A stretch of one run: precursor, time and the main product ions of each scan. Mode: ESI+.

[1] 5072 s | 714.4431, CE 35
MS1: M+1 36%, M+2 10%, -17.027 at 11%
mz: [387.276,465.326,499.378,517.262,517.899,639.985,643.460,661.233,679.368,696.193]
abundance: [10.5,8.6,12.7,100.0,10.6,12.2,9.0,35.2,12.9,23.2]

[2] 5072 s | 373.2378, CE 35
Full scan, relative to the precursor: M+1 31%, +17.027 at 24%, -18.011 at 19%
mz: [175.083,186.996,191.179,207.065,255.174,273.099,327.367,354.304,355.266,357.153]
abundance: [37.0,31.4,35.9,25.7,34.6,24.7,28.4,71.6,100.0,21.9]

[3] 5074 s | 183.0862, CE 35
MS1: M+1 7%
mz: [68.940,86.966,98.917,111.022,128.940,141.891,146.972,164.963]
abundance: [4.5,1.2,3.2,3.6,10.4,2.0,60.4,100.0]

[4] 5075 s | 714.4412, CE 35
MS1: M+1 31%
mz: [428.267,481.491,499.450,517.263,567.906,640.509,661.184,664.299,667.882,678.909]
abundance: [2.9,3.3,10.6,100.0,3.8,3.8,27.0,3.5,3.2,10.7]

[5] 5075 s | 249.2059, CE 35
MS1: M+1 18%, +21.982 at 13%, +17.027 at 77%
mz: [100.900,114.901,116.914,132.992,172.900,174.788,189.081,207.258,221.198,231.011]
abundance: [6.1,29.3,11.6,3.2,100.0,8.5,3.9,2.7,2.4,23.5]

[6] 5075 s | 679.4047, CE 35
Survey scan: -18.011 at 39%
mz: [409.270,493.288,499.393,517.457,519.278,605.338,613.747,643.243,661.294,662.246]
abundance: [7.1,7.2,8.6,26.0,10.8,9.2,7.9,9.8,100.0,11.3]

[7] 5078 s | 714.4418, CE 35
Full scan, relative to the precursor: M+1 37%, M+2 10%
mz: [393.302,499.481,517.340,625.637,643.419,652.137,661.504,677.950,678.955,696.246]
abundance: [3.4,16.9,100.0,3.9,5.7,3.3,9.3,9.1,18.0,7.8]

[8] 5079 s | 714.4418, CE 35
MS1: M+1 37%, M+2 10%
mz: [284.856,312.892,449.453,500.381,517.360,518.476,655.456,662.619,679.798,697.375]
abundance: [23.6,22.5,26.3,62.9,56.4,100.0,31.5,31.3,86.6,81.4]

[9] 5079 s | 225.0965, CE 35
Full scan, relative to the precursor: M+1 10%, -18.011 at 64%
mz: [165.024,167.039,169.143,179.136,182.980,183.930,189.076,197.146,207.068,209.143]
abundance: [8.9,7.7,7.8,13.2,18.3,22.8,20.8,12.9,100.0,5.7]

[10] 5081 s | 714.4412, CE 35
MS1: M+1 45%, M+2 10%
mz: [283.249,480.373,499.720,517.186,518.250,651.546,661.746,662.442,679.846,697.266]
abundance: [19.5,27.3,22.1,36.9,100.0,29.3,29.1,77.4,22.0,75.5]

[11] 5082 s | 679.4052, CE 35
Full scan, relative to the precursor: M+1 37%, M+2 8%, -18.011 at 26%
mz: [283.310,300.982,415.276,499.539,515.424,517.246,549.488,605.246,643.090,661.360]
abundance: [13.8,11.6,10.7,19.5,10.4,58.1,11.2,12.6,22.6,100.0]

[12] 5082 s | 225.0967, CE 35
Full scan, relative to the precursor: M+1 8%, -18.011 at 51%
mz: [122.981,165.001,169.007,179.044,183.057,183.973,189.136,197.077,206.990,209.066]
abundance: [7.0,7.9,7.1,14.6,13.2,26.5,23.2,10.1,100.0,7.5]

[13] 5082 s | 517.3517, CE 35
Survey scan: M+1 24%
mz: [175.108,193.085,211.069,215.229,267.255,307.289,407.339,425.454,443.457,499.317]
abundance: [21.0,51.0,65.8,9.8,17.8,10.2,17.9,13.6,21.9,100.0]

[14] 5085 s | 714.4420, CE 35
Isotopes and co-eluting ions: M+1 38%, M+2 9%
mz: [408.885,501.451,517.501,518.362,585.338,610.935,662.351,678.792,679.981,697.320]
abundance: [29.3,26.7,44.7,65.7,55.0,40.0,100.0,43.5,38.3,91.2]

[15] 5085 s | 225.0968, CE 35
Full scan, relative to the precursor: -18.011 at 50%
mz: [104.921,123.096,164.878,183.122,184.002,189.102,197.177,207.051,208.002,209.036]
abundance: [6.9,6.2,9.3,17.9,30.8,16.5,10.3,100.0,9.9,17.8]

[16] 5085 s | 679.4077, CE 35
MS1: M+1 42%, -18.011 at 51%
mz: [285.165,309.304,371.253,499.332,517.471,625.425,643.483,646.474,660.712,661.431]
abundance: [13.4,19.2,12.9,15.6,46.4,20.7,28.0,16.3,37.2,100.0]

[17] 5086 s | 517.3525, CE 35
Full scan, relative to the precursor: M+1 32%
mz: [175.061,193.087,211.082,267.121,307.201,407.312,425.337,443.328,481.345,499.368]
abundance: [10.8,41.7,58.3,15.3,8.3,14.4,20.0,11.5,11.6,100.0]

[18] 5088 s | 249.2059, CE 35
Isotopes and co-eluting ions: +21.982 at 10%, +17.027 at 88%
mz: [100.892,108.991,115.040,173.180,175.037,189.221,190.967,203.181,207.069,231.020]
abundance: [4.6,2.0,29.2,100.0,10.4,2.4,3.5,2.1,2.4,24.5]

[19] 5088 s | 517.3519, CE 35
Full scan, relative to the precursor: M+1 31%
mz: [175.073,193.098,211.135,267.192,285.250,307.227,407.344,425.367,443.395,499.402]
abundance: [14.9,39.1,44.6,9.7,8.7,9.0,13.3,9.9,9.1,100.0]

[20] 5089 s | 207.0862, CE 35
mz: [82.950,88.985,111.009,128.921,133.013,145.004,146.831,151.001,176.138,188.969]
abundance: [7.2,11.1,9.4,35.4,26.7,16.2,17.6,47.2,10.4,100.0]

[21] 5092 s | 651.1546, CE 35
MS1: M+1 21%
mz: [271.133,313.162,403.292,433.160,475.146,501.179,519.136,565.039,614.913,633.200]
abundance: [100.0,1.9,2.1,3.3,3.2,1.3,66.3,5.7,1.5,3.1]

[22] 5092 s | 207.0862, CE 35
mz: [89.001,110.999,128.943,133.043,145.079,146.815,151.047,176.126,176.999,189.071]
abundance: [10.7,12.3,31.8,31.0,16.6,20.3,58.6,12.9,8.5,100.0]

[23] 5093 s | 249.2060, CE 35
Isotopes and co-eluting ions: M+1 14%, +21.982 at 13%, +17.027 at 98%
mz: [101.064,114.920,116.933,158.992,172.940,174.889,189.171,192.995,206.929,231.058]
abundance: [4.6,34.0,13.5,2.4,100.0,7.5,4.6,1.8,3.3,22.5]

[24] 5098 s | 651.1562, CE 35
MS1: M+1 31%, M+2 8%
mz: [270.995,403.286,433.166,475.111,500.971,519.102,564.948,633.421]
abundance: [100.0,2.1,4.0,2.9,1.6,58.3,5.3,2.0]

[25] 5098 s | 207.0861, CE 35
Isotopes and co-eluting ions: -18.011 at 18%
mz: [89.009,110.938,128.874,132.943,145.020,146.885,151.042,176.074,177.089,188.980]
abundance: [9.2,9.9,29.2,24.5,19.7,22.2,49.8,8.7,7.8,100.0]

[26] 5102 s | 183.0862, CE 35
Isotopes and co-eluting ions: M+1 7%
mz: [68.993,86.964,98.964,111.051,129.000,141.979,147.001,164.909]
abundance: [4.0,1.4,2.4,3.6,10.0,1.8,62.7,100.0]

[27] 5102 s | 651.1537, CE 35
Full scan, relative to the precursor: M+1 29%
mz: [271.103,313.136,403.078,433.089,475.210,501.361,519.036,565.049,632.660,633.457]
abundance: [100.0,1.4,1.3,6.6,2.9,1.1,66.7,4.2,2.2,2.1]

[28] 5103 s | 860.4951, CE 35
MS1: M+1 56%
mz: [258.190,307.053,409.435,413.002,483.478,491.407,501.421,627.579,645.396,842.613]
abundance: [4.3,13.8,4.4,4.3,10.8,4.1,100.0,5.0,60.3,9.1]

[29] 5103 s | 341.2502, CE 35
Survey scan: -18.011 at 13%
mz: [134.987,151.140,203.125,217.085,231.152,243.216,245.037,257.124,285.157,323.229]
abundance: [5.9,5.5,6.3,5.9,5.4,20.8,6.1,6.2,6.3,100.0]

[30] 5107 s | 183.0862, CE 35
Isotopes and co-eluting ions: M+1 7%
mz: [68.947,86.963,99.014,111.039,123.000,128.926,142.009,146.995,164.944]
abundance: [4.0,1.2,2.9,3.4,1.0,11.4,1.4,61.8,100.0]

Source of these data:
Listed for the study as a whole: Petroselinum crispum, blank sample
Instrument: LTQ-FT (Thermo Fisher Scientific)
Sample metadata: tissue: shoot; treatment: greenhouse grown; cultivar: Paramount
Title: LC-MS analysis of parsley
Accession: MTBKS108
